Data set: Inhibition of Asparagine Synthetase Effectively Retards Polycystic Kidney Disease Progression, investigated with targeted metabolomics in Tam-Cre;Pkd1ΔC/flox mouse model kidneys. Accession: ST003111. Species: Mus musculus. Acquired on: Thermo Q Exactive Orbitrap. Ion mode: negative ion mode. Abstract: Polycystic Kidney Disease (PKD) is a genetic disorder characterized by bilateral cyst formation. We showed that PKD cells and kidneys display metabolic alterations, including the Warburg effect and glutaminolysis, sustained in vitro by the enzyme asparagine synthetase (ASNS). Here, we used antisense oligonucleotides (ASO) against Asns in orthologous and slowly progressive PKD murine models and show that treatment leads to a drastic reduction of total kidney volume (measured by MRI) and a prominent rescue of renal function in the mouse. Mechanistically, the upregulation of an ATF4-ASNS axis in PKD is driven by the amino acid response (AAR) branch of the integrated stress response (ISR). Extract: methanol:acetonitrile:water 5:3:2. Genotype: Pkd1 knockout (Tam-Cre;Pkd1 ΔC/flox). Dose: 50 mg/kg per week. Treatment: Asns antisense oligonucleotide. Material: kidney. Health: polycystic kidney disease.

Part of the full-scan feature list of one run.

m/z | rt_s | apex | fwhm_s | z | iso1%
156.991 | 44 | 7.9e6 | 1 | - | -
223.020 | 44 | 6.2e6 | 1 | - | -
127.001 | 45 | 1.1e7 | 1 | - | -
306.981 | 45 | 1.7e6 | 5 | - | -
142.020 | 45 | 2.7e6 | 4 | - | -
404.958 | 45 | 1.1e6 | 5 | - | -
223.020 | 45 | 6.4e6 | 1 | - | -
418.974 | 45 | 3.2e6 | 5 | 1 | 10
238.994 | 45 | 1.7e6 | 5 | - | -
127.001 | 46 | 1.2e7 | 4 | - | -
403.000 | 46 | 6.5e6 | 5 | 1 | 11
320.997 | 46 | 6.1e6 | 5 | - | -
582.980 | 46 | 2.0e6 | 5 | - | -
598.954 | 46 | 1.0e6 | 5 | 1 | 16
442.993 | 46 | 7.4e5 | 5 | - | -
156.991 | 46 | 9.6e6 | 3 | 1 | 4
500.977 | 46 | 2.5e6 | 5 | 1 | 13
99.006 | 46 | 1.8e6 | 3 | - | -
181.009 | 46 | 1.2e6 | 6 | - | -
360.990 | 46 | 1.2e6 | 5 | 1 | 9
263.012 | 46 | 9.5e5 | 6 | - | -
278.986 | 46 | 8.0e5 | 5 | - | -
680.957 | 46 | 7.7e5 | 5 | 1 | 22
336.971 | 46 | 1.8e6 | 5 | 1 | 9
486.962 | 46 | 1.0e6 | 5 | - | -
516.951 | 46 | 9.3e5 | 4 | 1 | 14
434.948 | 46 | 8.5e5 | 4 | - | -
458.967 | 46 | 7.2e5 | 4 | 1 | 12
141.017 | 47 | 6.1e7 | 1 | 1 | 4
376.963 | 47 | 8.3e5 | 4 | 1 | 10
142.975 | 47 | 2.1e6 | 5 | 1 | 4
141.017 | 49 | 3.1e6 | 2 | - | -
116.929 | 50 | 9.8e5 | 3 | - | -
243.062 | 52 | 8.1e5 | 1 | 1 | 10
83.025 | 53 | 8.0e5 | 4 | - | -
83.025 | 54 | 8.5e5 | 2 | - | -
234.976 | 55 | 1.0e6 | 9 | - | -
83.025 | 56 | 9.2e5 | 2 | - | -
145.963 | 57 | 1.8e6 | 4 | - | -
116.929 | 57 | 1.4e6 | 1 | - | -
83.025 | 57 | 9.6e5 | 1 | - | -
83.025 | 58 | 9.3e5 | 4 | - | -
145.963 | 60 | 1.8e6 | 2 | - | -
116.929 | 61 | 1.4e6 | 5 | - | -
141.017 | 61 | 7.1e5 | 8 | - | -
145.963 | 62 | 1.8e6 | 3 | - | -
234.976 | 62 | 1.0e6 | 4 | - | -
83.025 | 63 | 1.0e6 | 1 | 1 | 5
83.025 | 63 | 1.1e6 | 5 | 1 | 4
234.976 | 64 | 1.1e6 | 3 | - | -
83.025 | 64 | 1.0e6 | 1 | - | -
234.976 | 66 | 1.0e6 | 2 | - | -
145.963 | 67 | 1.8e6 | 3 | - | -
116.929 | 69 | 1.4e6 | 4 | - | -
234.976 | 70 | 1.0e6 | 3 | - | -
202.079 | 71 | 1.3e6 | 14 | - | -
83.025 | 71 | 1.1e6 | 5 | - | -
116.929 | 72 | 1.4e6 | 5 | - | -
83.025 | 74 | 1.1e6 | 2 | - | -
145.963 | 75 | 1.9e6 | 11 | - | -
116.929 | 76 | 1.4e6 | 3 | - | -
234.976 | 76 | 9.9e5 | 8 | - | -
83.025 | 76 | 1.0e6 | 3 | - | -
116.929 | 83 | 1.4e6 | 2 | - | -
116.929 | 85 | 1.4e6 | 2 | - | -
116.929 | 87 | 1.4e6 | 4 | - | -
145.963 | 89 | 1.7e6 | 1 | - | -
116.929 | 90 | 1.4e6 | 3 | - | -
83.025 | 90 | 9.1e5 | 4 | - | -
234.976 | 92 | 8.2e5 | 2 | - | -
83.025 | 94 | 8.8e5 | 3 | - | -
116.929 | 94 | 1.3e6 | 1 | - | -
141.017 | 97 | 7.0e5 | 2 | - | -
116.929 | 97 | 1.3e6 | 7 | - | -
83.025 | 97 | 9.3e5 | 5 | - | -
116.929 | 103 | 1.2e6 | 1 | - | -
83.025 | 103 | 8.7e5 | 2 | - | -
456.796 | 104 | 7.4e5 | 2 | 1 | 9
83.025 | 105 | 1.1e6 | 5 | - | -
404.193 | 105 | 9.1e5 | 1 | 1 | 18
141.017 | 105 | 8.7e5 | 4 | - | -
203.082 | 106 | 1.1e6 | 2 | 1 | 9
172.098 | 106 | 7.0e5 | 1 | 1 | 9
212.002 | 106 | 1.5e6 | 1 | 1 | 9
234.976 | 106 | 1.0e6 | 8 | - | -
235.974 | 106 | 9.6e5 | 62 | - | -
204.067 | 106 | 2.5e6 | 1 | 1 | 11
178.067 | 107 | 8.2e5 | 2 | 2 | 14
185.075 | 107 | 1.8e6 | 2 | 2 | 15
192.083 | 107 | 1.6e6 | 1 | 2 | 18
116.929 | 108 | 2.5e6 | 5 | - | -
356.103 | 108 | 2.0e6 | 1 | 1 | 12
321.044 | 108 | 1.8e6 | 1 | 1 | 15
342.088 | 108 | 1.5e6 | 1 | 1 | 14
221.082 | 108 | 1.3e6 | 1 | 1 | 11
296.082 | 108 | 1.0e6 | 1 | 1 | 11
199.090 | 108 | 9.7e5 | 1 | 2 | 20
514.284 | 108 | 8.6e6 | 2 | 1 | 28
512.269 | 108 | 1.4e6 | 1 | 1 | 30
241.072 | 108 | 1.2e6 | 1 | 2 | 32
171.103 | 108 | 9.7e5 | 4 | 1 | 10
248.080 | 109 | 8.0e6 | 1 | 2 | 26
497.167 | 109 | 9.7e5 | 1 | 1 | 20
249.078 | 109 | 7.7e5 | 1 | 2 | 20
492.818 | 109 | 1.2e6 | 1 | 1 | 8
255.088 | 109 | 1.0e6 | 1 | 2 | 27
502.838 | 110 | 7.5e6 | 1 | 1 | 11
116.929 | 110 | 4.7e6 | 2 | - | -
488.822 | 110 | 4.3e6 | 1 | 1 | 11
500.840 | 110 | 2.5e6 | 1 | 1 | 14
480.791 | 110 | 2.4e6 | 1 | 1 | 7
506.834 | 110 | 2.3e6 | 1 | 1 | 9
478.794 | 110 | 2.1e6 | 1 | 1 | 9
145.963 | 110 | 1.9e6 | 5 | - | -
505.813 | 110 | 1.5e6 | 1 | 1 | 8
486.824 | 110 | 1.5e6 | 1 | 1 | 7
80.917 | 110 | 8.3e5 | 5 | - | -
78.919 | 110 | 7.7e5 | 3 | - | -
228.161 | 110 | 1.1e6 | 1 | 1 | 13
299.044 | 111 | 1.9e6 | 4 | 1 | 6
116.929 | 111 | 5.0e6 | 6 | - | -
275.054 | 111 | 1.9e6 | 5 | 1 | 8
385.223 | 111 | 1.9e6 | 1 | 1 | 20
339.003 | 111 | 1.4e6 | 4 | - | -
315.181 | 111 | 1.1e6 | 1 | 1 | 18
443.141 | 111 | 7.4e5 | 4 | - | -
241.074 | 111 | 1.4e6 | 5 | 1 | 9
297.134 | 111 | 1.0e6 | 2 | 1 | 18
447.134 | 111 | 8.6e5 | 1 | 1 | 17
300.098 | 111 | 7.2e5 | 6 | - | -
285.083 | 112 | 7.0e6 | 5 | 1 | 7
277.051 | 112 | 7.4e5 | 5 | 1 | 10
239.078 | 112 | 2.1e7 | 5 | 1 | 7
240.077 | 112 | 2.1e6 | 6 | 1 | 12
299.099 | 113 | 8.9e6 | 6 | - | -
243.160 | 113 | 1.1e6 | 1 | 1 | 15
242.176 | 113 | 8.9e6 | 2 | 1 | 15
578.346 | 113 | 2.3e6 | 2 | 1 | 32
141.017 | 113 | 1.4e6 | 9 | - | -
564.331 | 113 | 1.1e6 | 2 | 1 | 35
207.106 | 114 | 1.5e6 | 4 | - | -
517.269 | 115 | 1.4e6 | 1 | 1 | 27
165.041 | 115 | 7.8e5 | 2 | - | -
277.184 | 115 | 4.2e7 | 2 | 1 | 16
207.106 | 115 | 1.8e6 | 2 | - | -
582.378 | 115 | 8.4e5 | 4 | 1 | 32
265.148 | 115 | 4.5e7 | 1 | 1 | 12
297.153 | 115 | 1.8e7 | 2 | 1 | 17
619.289 | 115 | 3.2e6 | 2 | 1 | 32
643.289 | 115 | 2.3e6 | 1 | 1 | 32
544.268 | 115 | 7.2e5 | 1 | 1 | 35
275.169 | 116 | 7.8e5 | 2 | 1 | 16
291.200 | 116 | 3.8e7 | 2 | 1 | 15
134.895 | 116 | 1.4e6 | 1 | - | -
221.121 | 117 | 1.5e7 | 11 | 1 | 9
621.305 | 117 | 9.1e5 | 1 | 1 | 42
311.169 | 117 | 4.4e7 | 1 | 1 | 17
207.106 | 117 | 1.8e6 | 5 | 1 | 12
279.164 | 117 | 1.0e6 | 1 | 1 | 12
237.098 | 117 | 7.4e5 | 10 | - | -
134.895 | 117 | 1.2e6 | 1 | - | -
222.121 | 117 | 9.5e5 | 9 | 1 | 14
309.174 | 117 | 5.9e6 | 1 | 1 | 16
151.040 | 117 | 1.2e6 | 2 | 1 | 9
305.216 | 118 | 2.3e7 | 2 | 1 | 17
353.200 | 118 | 4.0e6 | 1 | 1 | 16
761.582 | 118 | 1.3e6 | 19 | 1 | 47
446.258 | 118 | 8.6e5 | 2 | 1 | 31
601.323 | 118 | 8.0e5 | 1 | 1 | 34
325.184 | 118 | 3.9e7 | 2 | 1 | 19
293.179 | 118 | 9.5e6 | 1 | 1 | 15
421.227 | 118 | 2.2e6 | 1 | 1 | 18
397.227 | 119 | 1.9e6 | 1 | 1 | 20
134.895 | 119 | 1.1e6 | 2 | - | -
441.253 | 119 | 8.8e5 | 1 | 1 | 19
319.231 | 119 | 6.0e6 | 2 | 1 | 18
554.346 | 119 | 3.4e6 | 2 | 1 | 26
145.963 | 119 | 2.2e6 | 8 | - | -
540.331 | 119 | 1.1e6 | 2 | 1 | 29
213.150 | 120 | 1.2e6 | 2 | 1 | 13
215.165 | 120 | 7.2e5 | 2 | 1 | 14
339.200 | 120 | 1.9e7 | 2 | 1 | 20
599.320 | 120 | 2.1e6 | 2 | 1 | 34
337.206 | 120 | 2.1e6 | 1 | 1 | 17
134.895 | 120 | 1.5e6 | 2 | - | -
524.299 | 120 | 7.7e5 | 2 | 1 | 25
473.283 | 121 | 1.4e6 | 1 | 1 | 31
165.056 | 121 | 1.2e6 | 2 | 1 | 10
844.607 | 121 | 1.0e6 | 19 | 1 | 50
817.580 | 121 | 7.2e5 | 16 | - | -
293.176 | 121 | 1.7e6 | 2 | 1 | 18
381.232 | 121 | 1.6e6 | 1 | 1 | 15
840.576 | 121 | 9.7e5 | 20 | 1 | 53
343.213 | 121 | 9.1e5 | 2 | 1 | 18
402.232 | 121 | 8.6e5 | 1 | 1 | 23
425.258 | 121 | 7.9e5 | 1 | 1 | 28
321.211 | 121 | 7.2e5 | 1 | 1 | 17
816.576 | 122 | 1.4e6 | 15 | - | -
428.248 | 122 | 1.1e6 | 1 | 1 | 31
309.171 | 122 | 9.3e5 | 1 | 1 | 16
